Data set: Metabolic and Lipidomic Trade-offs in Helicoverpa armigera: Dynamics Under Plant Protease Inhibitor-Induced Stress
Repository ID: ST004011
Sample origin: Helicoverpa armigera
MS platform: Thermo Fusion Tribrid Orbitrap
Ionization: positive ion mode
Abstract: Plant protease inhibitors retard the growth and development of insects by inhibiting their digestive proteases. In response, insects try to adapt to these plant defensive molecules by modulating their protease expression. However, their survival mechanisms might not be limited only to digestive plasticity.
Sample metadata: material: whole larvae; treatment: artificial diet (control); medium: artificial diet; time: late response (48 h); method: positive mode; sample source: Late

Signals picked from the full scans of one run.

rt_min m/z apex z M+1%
10.34 669.4954 9.5e4 - -
10.34 810.5649 8.5e4 - -
10.34 281.2475 5.3e4 - -
10.34 511.4728 4.4e4 - -
10.37 573.4496 9.5e5 1 39
10.37 756.5954 6.9e5 1 37
10.37 277.2163 5.9e5 - -
10.37 297.2425 4.5e5 - -
10.37 608.5255 4.0e5 - -
10.37 786.6020 3.9e5 1 45
10.37 785.5894 3.0e5 - -
10.37 852.4752 2.9e5 - -
10.37 758.4723 2.5e5 - -
10.37 573.4887 2.4e5 - -
10.37 655.5717 1.8e5 - -
10.37 606.5095 1.7e5 - -
10.37 874.7870 1.3e5 - -
10.37 687.5291 1.2e5 - -
10.37 637.5408 1.1e5 - -
10.37 877.8060 9.1e4 - -
10.41 677.5244 6.1e5 - -
10.41 832.5851 4.5e5 - -
10.41 828.5517 2.9e5 - -
10.41 628.5534 2.0e5 - -
10.41 774.5631 1.7e5 - -
10.41 520.4729 1.7e5 - -
10.44 680.5473 2.7e5 - -
10.47 599.5038 5.3e5 - -
10.47 827.6123 5.1e5 - -
10.49 202.0778 5.6e5 - -
10.49 1171.8357 4.8e5 - -
10.49 654.5680 3.7e5 - -
10.52 782.6494 8.2e5 - -
10.52 781.0581 4.2e5 - -
10.52 630.4416 3.8e5 - -
10.52 570.4997 2.5e5 - -
10.55 691.5639 8.2e5 1 29
10.55 727.5761 7.9e5 1 54
10.55 791.5440 5.6e5 - -
10.55 1174.8115 5.1e5 - -
10.58 724.5439 6.8e5 - -
10.58 1182.3256 6.3e5 2 139
10.58 782.4444 4.3e5 - -
10.58 440.4463 4.3e5 - -
10.61 826.6062 7.7e5 - -
10.61 776.1185 6.5e5 - -
10.61 203.0856 4.1e5 - -
10.61 446.1197 3.0e5 - -
10.64 789.1050 7.1e5 - -
10.64 1154.8277 6.0e5 2 131
10.67 792.0458 6.4e5 - -
10.70 885.5462 6.5e5 - -
10.72 749.5316 8.1e5 - -
10.72 762.5286 4.2e5 1 65
10.75 577.5197 7.5e5 1 48
10.75 537.4884 5.7e5 1 31
10.75 1199.7760 3.5e5 - -
10.75 591.4989 3.3e5 - -
10.75 437.4352 2.0e5 - -
10.78 801.5486 1.0e6 1 36
10.78 700.5727 9.4e5 - -
10.78 631.4912 7.3e5 1 51
10.78 555.4987 6.5e5 - -
10.78 617.5150 6.4e5 1 53
10.78 712.4886 6.1e5 - -
10.78 673.5294 4.9e5 - -
10.78 369.3516 4.7e5 - -
10.78 635.5247 4.0e5 - -
10.78 752.5219 3.7e5 - -
10.78 516.4775 2.8e5 - -
10.78 589.4827 2.5e5 - -
10.78 299.2582 1.8e5 - -
10.81 792.5747 8.3e5 1 38
10.81 603.5351 7.8e5 1 59
10.81 601.4812 5.7e5 - -
10.81 608.5253 4.9e5 - -
10.81 722.5554 4.4e5 - -
10.81 886.5506 4.2e5 - -
10.81 698.5133 3.7e5 - -
10.81 504.4781 3.1e5 - -
10.81 771.5157 2.5e5 - -
10.81 339.2896 2.3e5 - -
10.81 311.2580 1.9e5 - -
10.84 598.5416 9.8e5 1 43
10.84 691.5761 8.7e5 1 65
10.84 573.4495 6.0e5 - -
10.84 691.5392 3.3e5 - -
10.84 810.5266 3.2e5 - -
10.84 544.4575 2.5e5 - -
10.87 760.4871 9.2e5 1 48
10.87 760.5867 4.6e5 - -
10.87 656.5834 3.7e5 - -
10.87 549.4883 2.9e5 - -
10.87 565.4831 1.8e5 - -
10.87 339.3452 1.7e5 - -
10.87 614.4850 1.0e5 - -
10.90 567.4989 5.1e5 - -
10.90 584.5254 3.1e5 - -
10.93 624.5199 3.3e5 - -
10.93 604.3703 3.1e5 - -
10.93 587.3439 2.3e5 - -
10.96 724.5725 9.7e5 - -
10.96 726.5439 7.5e5 - -
10.96 427.2517 5.3e5 - -
10.96 750.5437 2.7e5 - -
10.96 333.2999 1.6e5 - -
11.02 663.5455 5.9e5 1 33
11.02 556.5304 4.2e5 - -
11.05 767.5418 8.1e5 - -
11.05 601.5197 7.7e5 - -
11.07 279.2320 6.5e5 - -
11.10 293.2112 6.5e5 - -
11.10 1148.8433 5.5e5 - -
11.13 705.5552 8.0e5 1 38
11.13 704.5229 6.7e5 1 53
11.13 788.6171 3.1e5 - -
11.16 768.5547 9.2e5 - -
11.16 740.5469 7.3e5 - -
11.16 1173.3465 4.3e5 - -
11.16 203.0856 2.6e5 - -
11.19 778.1100 8.3e5 - -
11.19 202.0778 6.3e5 - -
11.19 758.6447 6.0e5 - -
11.19 524.5040 3.7e5 - -
11.22 675.5444 7.6e5 - -
11.22 1172.8435 7.3e5 - -
11.22 424.4516 6.9e5 - -
11.22 554.5147 4.9e5 - -
11.22 536.5040 4.8e5 - -
11.22 548.5044 4.7e5 - -
11.24 445.3679 6.6e5 - -
11.24 565.4832 6.3e5 - -
11.27 1161.3507 8.8e5 - -
11.27 579.4990 7.2e5 - -
11.27 784.4960 6.4e5 - -
11.30 809.5906 9.7e5 - -
11.30 791.1451 8.4e5 - -
11.30 591.4992 8.3e5 1 57
11.30 786.5573 6.4e5 - -
11.30 1199.8621 6.0e5 - -
11.30 752.4133 3.2e5 - -
11.30 662.5318 2.6e5 - -
11.33 1198.3565 8.6e5 2 151
11.33 735.6024 5.3e5 1 56
11.33 309.2426 4.0e5 - -
11.33 566.4865 3.7e5 - -
11.33 1172.3406 3.3e5 - -
11.36 1186.8558 8.3e5 2 160
11.36 848.5407 5.6e5 - -
11.36 784.7001 4.0e5 - -
11.36 754.5360 3.5e5 - -
11.36 738.5898 3.1e5 - -
11.36 598.5414 2.6e5 - -
11.36 333.3000 2.1e5 - -
11.38 828.6240 5.3e5 - -
11.38 594.5095 4.1e5 - -
11.38 796.5274 2.8e5 - -
11.38 295.2268 2.8e5 - -
11.38 277.2164 2.7e5 - -
11.38 706.5415 1.7e5 - -
11.41 610.5424 8.8e5 1 43
11.41 822.5401 7.9e5 1 51
11.41 468.4781 4.0e5 - -
11.41 605.5514 2.4e5 - -
11.41 717.5551 2.3e5 - -
11.44 556.5305 9.9e5 1 34
11.44 577.5197 8.9e5 - -
11.44 748.5278 8.5e5 1 46
11.44 769.5846 7.4e5 1 37
11.44 595.5301 5.0e5 - -
11.44 561.4883 3.2e5 - -
11.44 526.5197 2.9e5 - -
11.44 707.5714 2.7e5 - -
11.44 720.6005 2.0e5 - -
11.47 702.5438 8.1e5 - -
11.47 832.5828 4.1e5 - -
11.47 397.3831 2.9e5 - -
11.47 612.5566 2.7e5 - -
11.47 446.3714 2.2e5 - -
11.50 640.6249 8.3e5 - -
11.50 532.5093 4.9e5 - -
11.50 880.5909 4.1e5 - -
11.50 807.5538 3.5e5 - -
11.50 550.5198 3.3e5 - -
11.50 626.5361 3.0e5 - -
11.53 711.5410 6.5e5 - -
11.53 602.5124 5.1e5 - -
11.53 739.5741 4.1e5 1 62
11.53 568.5314 3.6e5 - -
11.53 572.4891 3.3e5 1 50
11.53 750.5879 3.1e5 - -
11.53 614.4840 2.4e5 - -
11.56 497.4567 4.3e5 - -
11.56 514.4836 3.3e5 - -
11.58 744.5863 6.2e5 1 47
11.58 337.2736 5.1e5 - -
11.58 410.4358 2.9e5 - -
11.61 603.5349 1.0e6 1 42
11.61 599.5035 5.8e5 1 30
11.61 745.5178 5.2e5 - -
11.61 729.6296 4.6e5 - -
11.61 772.6251 2.9e5 - -
11.61 579.5179 2.9e5 - -
11.61 415.3572 1.8e5 - -
11.61 512.5044 1.7e5 - -
11.61 782.5134 1.7e5 - -
11.61 738.5647 1.5e5 - -
11.64 714.5435 8.7e5 1 59
11.64 752.6028 6.2e5 1 54
11.64 655.4713 3.4e5 1 64
11.64 613.4811 3.3e5 - -
11.64 732.5728 1.6e5 - -
11.64 339.3452 1.3e5 - -
11.67 515.4131 8.1e5 1 35
11.67 788.5175 5.8e5 1 45
11.67 583.4703 4.6e5 1 58
11.70 578.5141 4.8e5 - -
11.70 656.5832 3.7e5 - -
11.70 742.5741 1.8e5 - -
11.73 691.5761 4.7e5 - -
11.73 528.4992 3.8e5 - -
11.76 511.4724 5.2e5 - -
11.76 850.5557 4.4e5 1 85
11.76 804.6231 3.0e5 - -
11.78 796.0775 1.0e6 - -
11.78 772.0774 9.0e5 - -
11.78 783.0711 7.2e5 - -
11.78 1151.8666 5.9e5 1 81
11.78 716.5597 4.2e5 - -
11.78 584.5618 3.8e5 - -
11.78 512.4762 3.3e5 - -
11.78 570.5455 3.1e5 - -
11.78 798.5426 3.1e5 - -
11.81 760.5336 1.0e6 1 53
11.81 1188.3692 5.2e5 - -
11.81 740.5594 4.3e5 - -
11.81 1164.3710 4.3e5 2 110
11.81 1177.3805 3.7e5 2 105
11.81 836.6171 2.3e5 - -
11.84 583.5494 6.3e5 - -
11.84 1187.7517 5.7e5 - -
11.84 663.4815 4.1e5 - -
11.84 742.4965 3.4e5 - -
11.87 576.5358 9.1e5 1 54
11.87 708.5123 8.2e5 1 56
11.87 795.5986 7.9e5 1 36
11.87 707.4910 6.9e5 - -
11.87 552.5356 4.9e5 - -
11.87 1175.8680 3.3e5 - -
11.90 762.6217 9.8e5 1 39
11.90 564.5356 9.5e5 1 50
11.90 607.3907 5.8e5 - -
11.90 680.4464 5.5e5 - -
11.90 768.0771 4.8e5 - -
11.90 794.6074 3.8e5 - -
11.93 761.6120 9.0e5 - -
11.93 660.5782 5.4e5 - -
11.93 1129.3165 4.7e5 - -
11.93 537.4886 1.7e5 - -
11.95 1178.3854 5.8e5 - -
11.95 452.4831 5.7e5 - -
11.95 780.1006 5.0e5 - -
11.95 622.5410 4.0e5 - -
11.95 197.1508 2.3e5 - -
11.98 781.0879 6.2e5 - -
11.98 793.1859 5.0e5 - -
11.98 202.0778 4.5e5 - -
12.01 650.5363 5.1e5 - -
12.01 708.4965 2.3e5 - -
12.04 593.5144 8.2e5 1 39
12.04 554.5512 6.7e5 - -
12.04 729.4261 5.3e5 - -
12.04 676.5514 4.4e5 - -
12.04 446.1199 4.2e5 - -
12.04 794.1996 2.9e5 - -
12.07 791.6150 4.7e5 - -
12.07 605.5508 4.3e5 - -
12.07 581.5337 3.8e5 - -
12.09 339.2894 9.2e5 - -
12.09 313.2737 7.3e5 - -
12.09 563.5041 7.2e5 1 42
12.09 263.2370 3.9e5 - -
12.09 430.3764 3.1e5 - -
12.12 786.6691 9.5e5 - -
12.12 620.5983 3.7e5 - -
12.12 825.5607 3.5e5 - -
12.15 786.5350 1.0e6 - -
12.15 580.5305 6.6e5 - -
12.15 578.5510 4.7e5 - -
12.15 776.5586 3.1e5 - -
12.15 545.4933 2.3e5 - -
12.18 1181.0414 5.0e5 1 80
12.18 718.5951 4.8e5 - -
12.18 709.4996 2.6e5 - -
12.18 281.2476 2.5e5 - -
12.21 596.5618 6.1e5 1 48
12.21 718.5757 5.8e5 1 27
12.21 830.6387 5.5e5 1 70
12.21 560.5406 5.4e5 - -
12.21 755.6043 4.5e5 - -
12.21 794.5674 4.3e5 - -
12.21 716.5593 3.8e5 - -
12.21 835.6031 2.9e5 - -
12.21 662.5726 2.6e5 - -
12.21 1154.0765 2.5e5 - -
12.21 610.5883 1.7e5 - -
12.24 598.5413 6.8e5 - -
12.24 824.5577 5.4e5 - -
12.24 1189.7617 2.0e5 - -
12.24 798.5420 1.7e5 - -
12.27 438.4673 2.5e5 - -
12.27 780.6347 2.2e5 - -
12.27 614.4847 1.4e5 - -
12.27 570.4580 1.1e5 - -
12.30 870.6623 8.0e5 1 68
12.30 782.6686 6.6e5 - -
12.30 760.6273 5.6e5 1 35
12.30 866.5427 2.0e5 - -
12.30 631.4704 1.9e5 - -
12.30 822.5756 1.8e5 - -
12.33 797.6141 1.0e6 1 53
12.33 834.5992 5.4e5 - -
12.33 626.5361 5.3e5 1 48
12.33 850.5555 4.3e5 - -
12.33 749.5907 4.2e5 - -
12.33 778.6433 3.6e5 - -
12.33 629.5126 2.7e5 - -
12.33 804.6241 2.3e5 - -
12.33 599.5447 2.3e5 - -
12.33 764.5567 2.0e5 - -
12.33 511.4726 1.8e5 - -
12.33 864.5715 1.8e5 - -
12.33 719.6062 1.8e5 1 56
12.33 311.2581 1.5e5 - -
12.33 415.3572 1.4e5 - -
12.36 779.6045 7.8e5 1 49
12.36 809.6142 5.1e5 1 46
12.36 654.6039 4.6e5 - -
12.36 838.6327 3.8e5 1 65
12.36 554.5149 1.9e5 - -
12.36 538.5397 1.1e5 - -
12.39 767.6044 7.9e5 1 34
12.39 632.5595 7.2e5 - -
12.39 597.4862 4.2e5 1 37
12.39 539.5038 3.2e5 - -
12.39 748.6328 2.8e5 - -
12.39 644.5596 2.3e5 - -
12.39 583.5497 2.0e5 - -
12.42 693.5649 8.2e5 1 29
12.42 565.5198 7.5e5 1 36
12.42 659.4839 5.7e5 1 49
12.42 1155.0489 4.1e5 1 91
12.42 607.4705 4.1e5 - -
12.42 566.5134 3.8e5 1 32
12.42 679.4316 3.1e5 - -
12.42 569.5147 3.0e5 - -
12.42 602.5491 2.7e5 - -
12.42 384.3475 2.3e5 - -
12.42 786.6813 2.0e5 - -
12.42 650.5727 1.9e5 - -
12.42 571.4703 1.7e5 - -
12.42 792.5897 1.7e5 - -
12.42 613.5929 1.7e5 - -
12.42 297.2424 1.6e5 - -
12.42 800.6608 1.3e5 - -
12.42 946.7712 1.2e5 - -
12.42 947.7764 1.1e5 - -
12.42 716.5228 9.9e4 - -
12.45 633.4865 9.6e5 - -
12.45 445.3680 4.0e5 1 31
12.45 1184.0618 3.1e5 1 71
12.45 680.5739 2.6e5 - -
12.45 261.2214 2.0e5 - -
12.45 653.5710 1.6e5 1 52
12.45 283.2632 1.5e5 - -
12.48 856.6831 6.6e5 1 71
12.48 562.5564 6.3e5 1 33
12.48 480.5143 6.1e5 - -
12.48 685.4995 5.4e5 1 42
12.48 684.2041 4.8e5 1 63
12.53 634.4900 2.9e5 - -
12.53 876.7303 2.0e5 - -
12.57 659.5017 9.8e5 1 42
12.57 638.6045 5.8e5 1 43
12.57 796.6218 5.0e5 1 46
12.57 711.5151 4.6e5 1 50
12.57 578.5510 3.8e5 - -
12.57 548.5045 2.3e5 - -
12.57 552.5351 1.0e5 - -
12.57 577.3680 7.5e4 - -
12.57 924.7875 7.4e4 - -
12.60 582.5827 9.1e5 1 56
12.60 341.3050 5.0e5 1 21
12.60 524.5405 3.2e5 - -
12.60 669.5439 1.7e5 - -
12.60 927.7485 1.7e5 - -
12.60 876.8032 1.5e5 - -
12.60 640.5530 1.2e5 - -
12.60 512.5041 8.8e4 - -
12.60 950.8019 7.9e4 - -
